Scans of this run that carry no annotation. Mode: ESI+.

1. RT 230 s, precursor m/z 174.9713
157.1005 ... 72
156.9591 ... 74
131.9743 ... 87
124.9981 ... 100

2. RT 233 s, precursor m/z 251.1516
248.0094 ... 16
234.9469 ... 100
233.1565 ... 15
232.9619 ... 26
232.9234 ... 17
228.9216 ... 20
222.9324 ... 35
216.9404 ... 26
216.9044 ... 24
214.9553 ... 23
198.9166 ... 22
193.8885 ... 16
133.9641 ... 22

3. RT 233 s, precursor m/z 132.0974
86.0957 ... 89
84.0441 ... 100

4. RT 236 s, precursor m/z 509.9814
507.9968 ... 28
507.5054 ... 100
507.2961 ... 25
501.0215 ... 27
498.9944 ... 35
498.4878 ... 25
492.8103 ... 26
472.9327 ... 27
465.2646 ... 18
463.1398 ... 29
461.9883 ... 19
453.9476 ... 30
453.4958 ... 26
423.8008 ... 23
416.1535 ... 26
399.4574 ... 38
391.2178 ... 29
378.9608 ... 33
367.0955 ... 23
331.2012 ... 20
331.0806 ... 34
325.1681 ... 27
323.1364 ... 26
317.9358 ... 26
304.0906 ... 29
252.1200 ... 27
232.9205 ... 52
229.9133 ... 31
226.0610 ... 24
193.0836 ... 38
183.0590 ... 21
179.0687 ... 27
167.1202 ... 24
166.0880 ... 36
147.1126 ... 32
133.0820 ... 39

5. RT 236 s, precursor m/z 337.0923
334.1408 ... 74
319.3826 ... 100
293.0454 ... 38
292.9173 ... 43
265.0279 ... 65
239.1654 ... 51
229.9319 ... 22
175.1068 ... 82
124.1213 ... 70
98.9686 ... 28

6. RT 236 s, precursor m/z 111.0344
108.1156 ... 7
100.0330 ... 26
100.0154 ... 33
99.0132 ... 100
97.0260 ... 89
91.0489 ... 11
88.0786 ... 39
79.0173 ... 46
74.9311 ... 38

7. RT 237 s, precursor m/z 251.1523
235.1330 ... 21
234.9510 ... 100
216.9567 ... 11
216.9364 ... 17
214.9081 ... 15
198.9330 ... 27
188.9703 ... 19
184.8619 ... 5
168.0138 ... 3
147.0986 ... 24
105.0632 ... 6

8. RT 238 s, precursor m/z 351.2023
349.1910 ... 100
338.9267 ... 18
335.2282 ... 38
334.9071 ... 46
332.1942 ... 49
332.0192 ... 46
306.9812 ... 48
302.2210 ... 47
301.0501 ... 28
266.1788 ... 56
251.1224 ... 71
244.2850 ... 28
233.1178 ... 48
221.1550 ... 12
218.8892 ... 40
217.1261 ... 58
199.1523 ... 57
178.8048 ... 12
169.0970 ... 62
137.0969 ... 12
123.1136 ... 67

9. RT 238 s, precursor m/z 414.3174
398.8423 ... 48
398.1644 ... 53
397.8732 ... 31
397.2385 ... 45
392.6868 ... 45
388.8932 ... 42
385.1971 ... 46
381.3676 ... 100
378.8651 ... 63
376.9042 ... 68
373.0562 ... 34
368.8662 ... 76
368.1855 ... 29
367.6742 ... 69
367.1866 ... 53
360.3498 ... 62
351.1306 ... 44
335.0851 ... 32
321.1022 ... 40
316.8564 ... 41
314.1008 ... 65
313.0301 ... 53
281.9365 ... 60
270.8345 ... 58
261.0883 ... 63
254.1730 ... 58
236.8640 ... 51
235.1363 ... 45
233.9977 ... 55
233.0758 ... 46
184.0630 ... 73
163.0816 ... 70
158.1025 ... 79
156.0334 ... 66
113.0599 ... 38
101.0585 ... 50

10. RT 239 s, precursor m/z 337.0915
335.2196 ... 57
335.1779 ... 35
318.3561 ... 15
315.1371 ... 17
293.1251 ... 45
270.9084 ... 83
264.9612 ... 14
261.0231 ... 59
251.8998 ... 63
242.1162 ... 100
239.9309 ... 91
239.2347 ... 25
223.1010 ... 52
219.1719 ... 46
212.9590 ... 15
207.0920 ... 60

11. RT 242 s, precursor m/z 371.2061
367.6851 ... 8
365.2001 ... 33
364.2189 ... 5
355.1842 ... 39
353.1733 ... 54
335.2519 ... 35
334.8958 ... 27
332.9329 ... 28
331.2069 ... 30
317.2415 ... 37
312.1547 ... 26
311.1532 ... 20
290.9703 ... 48
287.0807 ... 25
286.1724 ... 36
286.1587 ... 31
285.1790 ... 64
261.0994 ... 18
241.1194 ... 17
226.9215 ... 13
225.1011 ... 50
212.1413 ... 9
203.0710 ... 20
201.0515 ... 36
200.1297 ... 46
199.1206 ... 100
198.1152 ... 37
193.1449 ... 45
193.1219 ... 38
192.1073 ... 48
186.2197 ... 12
181.0429 ... 27
128.0895 ... 47
111.0428 ... 28
106.0821 ... 50

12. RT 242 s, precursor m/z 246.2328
233.0555 ... 38
229.9904 ... 100
228.2277 ... 38
207.8871 ... 76
205.0877 ... 73
185.9031 ... 69
161.0339 ... 18

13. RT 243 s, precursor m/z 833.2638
831.2806 ... 40
830.4482 ... 31
829.8319 ... 33
827.9464 ... 29
816.9526 ... 32
803.2741 ... 28
769.6833 ... 26
756.5323 ... 38
756.2203 ... 39
752.2386 ... 39
717.6668 ... 26
707.8292 ... 35
681.8210 ... 31
674.1559 ... 27
637.2236 ... 40
626.9192 ... 28
571.1818 ... 33
564.1812 ... 30
527.6460 ... 30
524.9508 ... 40
503.3554 ... 32
491.1013 ... 25
453.1464 ... 100
442.1680 ... 26
441.1369 ... 27
439.1159 ... 28
434.9458 ... 27
416.1342 ... 34
388.1534 ... 25
369.1357 ... 32
343.3242 ... 30
257.0793 ... 32
181.0628 ... 30
179.0814 ... 26
175.0372 ... 46
115.0725 ... 26

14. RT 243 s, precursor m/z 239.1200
224.0584 ... 20
221.1585 ... 27
213.0470 ... 15
201.0441 ... 23
174.9815 ... 21
171.1306 ... 16
164.0800 ... 25
163.0746 ... 100
105.0364 ... 32

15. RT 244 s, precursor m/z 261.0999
242.0914 ... 76
238.9133 ... 100
236.9212 ... 70
222.9323 ... 87
217.0768 ... 75
212.8223 ... 22
210.0933 ... 82
201.0723 ... 30
185.0116 ... 60
178.9065 ... 91
175.1110 ... 73
119.0843 ... 66

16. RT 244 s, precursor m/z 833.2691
831.2741 ... 100
829.8152 ... 52
827.4634 ... 58
763.1786 ... 57
745.3751 ... 56
739.4402 ... 53
693.9992 ... 42
678.2643 ... 43
635.2177 ... 55
625.5237 ... 75
486.8108 ... 60
484.1586 ... 51
483.1270 ... 38
463.1336 ... 60
462.1532 ... 56
440.3443 ... 55
428.1476 ... 72
425.1588 ... 71
425.1230 ... 38
396.1512 ... 50
383.1106 ... 38
376.1026 ... 59
374.0905 ... 43
349.9805 ... 49
293.0744 ... 57
281.0330 ... 44
273.0955 ... 38
233.1704 ... 42
218.0593 ... 54
209.0796 ... 82
191.0684 ... 39
181.0860 ... 49
175.0325 ... 97
121.1009 ... 50
95.0473 ... 44
82.9430 ... 38

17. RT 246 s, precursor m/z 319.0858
319.0904 ... 46
317.1534 ... 21
308.0707 ... 4
293.9383 ... 8
280.1044 ... 13
265.0688 ... 12
261.1187 ... 16
241.9491 ... 21
237.8668 ... 24
233.9117 ... 35
232.8847 ... 19
226.7674 ... 6
225.0534 ... 100
216.9741 ... 15
136.9153 ... 16

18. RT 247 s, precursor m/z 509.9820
507.4938 ... 100
502.7028 ... 22
501.5464 ... 46
498.4922 ... 28
493.2841 ... 30
493.1688 ... 37
490.6671 ... 31
484.8782 ... 23
481.8322 ... 35
480.4919 ... 28
467.9511 ... 25
453.9555 ... 27
435.1649 ... 33
424.4817 ... 39
393.1949 ... 24
384.7831 ... 35
376.4576 ... 51
375.2754 ... 50
360.0512 ... 37
334.8466 ... 28
318.8818 ... 42
310.1576 ... 35
293.1304 ... 29
274.8562 ... 28
254.1340 ... 23
250.1110 ... 36
249.8998 ... 29
244.8751 ... 50
241.0702 ... 27
211.0828 ... 47
180.0792 ... 28
163.1110 ... 23
111.0792 ... 38
99.0757 ... 40
87.0450 ... 50
83.0459 ... 31

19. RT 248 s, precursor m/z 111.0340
99.9414 ... 17
99.0135 ... 100

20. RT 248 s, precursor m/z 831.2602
829.2883 ... 30
828.7772 ... 47
774.7252 ... 37
726.7369 ... 42
720.7170 ... 33
698.1929 ... 38
688.6927 ... 30
687.2220 ... 29
639.6414 ... 41
639.2377 ... 33
636.2122 ... 32
635.2031 ... 48
579.1848 ... 29
569.3392 ... 33
483.1624 ... 45
481.8298 ... 43
477.1736 ... 39
455.1927 ... 41
454.1525 ... 36
453.1759 ... 47
453.1451 ... 45
440.1518 ... 38
439.1480 ... 31
426.2467 ... 47
421.1098 ... 32
410.1208 ... 29
395.1111 ... 29
370.9786 ... 48
367.1736 ... 33
339.1259 ... 33
261.1222 ... 44
225.1266 ... 29
205.0472 ... 100
181.0486 ... 42
175.0362 ... 76
107.0468 ... 37

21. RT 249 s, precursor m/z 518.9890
508.5135 ... 24
508.0004 ... 51
507.4962 ... 100
498.9962 ... 17
498.4968 ... 42
486.1301 ... 22
484.7842 ... 15
483.8379 ... 20
480.8000 ... 23
476.1488 ... 35
470.9493 ... 18
454.9291 ... 18
453.6516 ... 25
451.9519 ... 14
443.1351 ... 17
437.1300 ... 21
424.0818 ... 12
406.8689 ... 15
383.0750 ... 15
354.3219 ... 23
327.1312 ... 13
324.0903 ... 18
321.9152 ... 22
320.8743 ... 19
310.1888 ... 20
309.1081 ... 17
303.8430 ... 18
298.0200 ... 17
268.9931 ... 21
242.1705 ... 13
241.1223 ... 13
233.1085 ... 16
213.1124 ... 16
151.0386 ... 13
123.1156 ... 26
91.0491 ... 18

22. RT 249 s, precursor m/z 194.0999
185.0973 ... 41
181.1074 ... 32
176.9810 ... 100
174.9725 ... 32
171.2088 ... 58
159.9751 ... 26
159.0093 ... 30
150.1347 ... 31
144.0569 ... 61
140.9598 ... 33
133.0969 ... 53
132.0464 ... 36
131.0885 ... 38
107.0839 ... 29
93.0671 ... 31

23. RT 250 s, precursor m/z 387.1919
385.1663 ... 26
375.9219 ... 14
370.8786 ... 17
370.2103 ... 25
369.1914 ... 91
368.8803 ... 14
352.2135 ... 17
352.1833 ... 29
351.1817 ... 100
350.1525 ... 21
349.1865 ... 21
341.3671 ... 13
341.1969 ... 16
333.2794 ... 14
333.1803 ... 21
310.0497 ... 15
303.0917 ... 15
296.8427 ... 16
290.9860 ... 15
287.1185 ... 37
286.0767 ... 12
285.0815 ... 27
273.1004 ... 16
272.9054 ... 18
269.1035 ... 25
267.0479 ... 18
259.1214 ... 70
237.0842 ... 14
233.0467 ... 16
231.0904 ... 17
226.0851 ... 16
225.1075 ... 17
223.0908 ... 15
221.0557 ... 22
213.0781 ... 24
199.0629 ... 16

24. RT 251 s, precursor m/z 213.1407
213.1439 ... 76
203.1036 ... 27
196.1349 ... 25
195.1375 ... 100
194.1819 ... 41
178.1405 ... 29
178.0667 ... 24
177.1313 ... 20
162.9184 ... 21
159.1158 ... 6
149.1316 ... 29
149.0602 ... 22
137.0561 ... 35
133.0980 ... 19
117.0671 ... 53
116.0366 ... 29
93.0710 ... 29
81.0844 ... 25

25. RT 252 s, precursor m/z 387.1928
385.2307 ... 21
385.1323 ... 26
378.8973 ... 46
370.8824 ... 33
369.1951 ... 100
369.1363 ... 11
367.1338 ... 18
362.3652 ... 37
359.2450 ... 32
357.0305 ... 39
352.8735 ... 41
351.1730 ... 20
350.8716 ... 21
345.9507 ... 25
342.2257 ... 27
332.8669 ... 31
327.1249 ... 34
323.0865 ... 23
314.8562 ... 41
298.8652 ... 34
292.9040 ... 29
269.9084 ... 9
247.0832 ... 22
214.8045 ... 8
205.0112 ... 32
149.0640 ... 52
143.0884 ... 55
135.1230 ... 10

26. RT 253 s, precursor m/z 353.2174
351.2432 ... 60
351.2119 ... 58
351.1740 ... 48
332.9203 ... 33
317.1229 ... 42
316.9241 ... 25
314.9339 ... 36
307.8714 ... 41
298.1666 ... 10
293.0799 ... 49
274.8898 ... 100
270.8732 ... 50
267.8533 ... 68
209.1517 ... 52
207.0915 ... 58
184.0805 ... 58
135.0387 ... 50
125.0570 ... 74
101.0599 ... 79

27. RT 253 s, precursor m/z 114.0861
114.0890 ... 100
78.9611 ... 14

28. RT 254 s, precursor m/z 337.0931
335.2114 ... 100
332.1839 ... 51
317.2066 ... 36
302.8671 ... 79
295.8968 ... 40
290.9068 ... 72
281.8986 ... 45
242.9251 ... 72
231.0888 ... 51
228.1199 ... 38
227.1447 ... 50
223.0048 ... 80
210.8671 ... 18
178.0959 ... 72
155.0576 ... 17

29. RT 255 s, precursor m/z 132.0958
94.5318 ... 50
86.0975 ... 100
77.2889 ... 9

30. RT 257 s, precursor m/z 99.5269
90.6511 ... 18
90.5243 ... 39
89.5233 ... 17
88.4515 ... 3
88.0221 ... 100
79.0206 ... 8

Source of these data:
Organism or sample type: Homo sapiens
Instrument: maXis
Study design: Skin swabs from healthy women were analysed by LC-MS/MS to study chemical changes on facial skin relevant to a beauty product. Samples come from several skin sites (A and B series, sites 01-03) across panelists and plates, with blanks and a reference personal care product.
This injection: material: facial skin swab; extract: ethanol-water 1:1; clinical group: healthy; method: C18 reverse phase, ESI positive, maXis
Study: Shiseido skin samples
